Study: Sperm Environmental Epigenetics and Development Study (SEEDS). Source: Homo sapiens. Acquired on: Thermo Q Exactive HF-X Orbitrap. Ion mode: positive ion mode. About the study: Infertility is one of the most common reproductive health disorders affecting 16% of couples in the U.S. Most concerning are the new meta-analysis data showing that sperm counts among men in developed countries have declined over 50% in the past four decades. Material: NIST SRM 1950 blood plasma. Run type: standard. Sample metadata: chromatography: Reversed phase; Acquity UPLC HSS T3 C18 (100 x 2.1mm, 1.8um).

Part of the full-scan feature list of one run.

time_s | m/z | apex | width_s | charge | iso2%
128 | 73.0649 | 1.2e7 | 18 | - | -
128 | 84.9598 | 1.1e7 | 8 | - | -
128 | 134.9580 | 8.2e5 | 73 | - | -
128 | 138.9915 | 7.1e5 | 9 | - | -
128 | 140.9492 | 5.2e5 | 84 | - | -
128 | 167.0314 | 3.0e5 | 14 | - | -
128 | 193.0020 | 2.6e5 | 24 | - | -
128 | 152.0706 | 2.6e5 | 11 | - | -
128 | 126.9246 | 1.9e5 | 28 | - | -
128 | 106.0042 | 1.4e5 | 23 | - | -
128 | 138.9575 | 1.3e5 | 24 | - | -
128 | 162.0156 | 1.3e5 | 14 | - | -
128 | 155.0704 | 1.1e5 | 11 | - | -
129 | 148.9759 | 3.3e6 | 121 | - | -
129 | 135.9455 | 1.8e6 | 75 | - | -
129 | 106.9632 | 6.1e5 | 90 | - | -
129 | 116.9474 | 5.6e5 | 81 | - | -
129 | 152.9976 | 3.6e5 | 82 | - | -
129 | 217.9541 | 2.8e5 | 119 | - | -
129 | 186.1490 | 2.1e5 | 6 | - | -
129 | 102.9721 | 1.9e5 | 12 | - | -
129 | 121.9843 | 1.5e5 | 45 | - | -
129 | 139.9517 | 1.3e5 | 9 | - | -
129 | 156.9641 | 1.3e5 | 18 | - | -
129 | 177.9880 | 1.2e5 | 32 | - | -
129 | 201.0602 | 1.1e5 | 14 | - | -
129 | 177.9672 | 9.8e4 | 11 | - | -
131 | 84.9598 | 1.2e7 | 6 | - | -
131 | 118.9428 | 9.9e6 | 11 | - | -
131 | 177.1024 | 6.3e6 | 6 | 1 | -
131 | 90.9478 | 5.5e6 | 39 | - | -
131 | 177.9563 | 2.9e6 | 82 | - | -
131 | 199.0844 | 1.3e6 | 6 | - | -
131 | 113.0576 | 1.2e6 | 6 | - | -
131 | 97.0077 | 1.0e6 | 84 | - | -
131 | 175.0280 | 7.2e5 | 5 | - | -
131 | 163.9404 | 6.3e5 | 72 | - | -
131 | 191.0003 | 5.5e5 | 12 | - | -
131 | 124.9739 | 5.0e5 | 53 | - | -
131 | 231.9333 | 4.1e5 | 65 | - | -
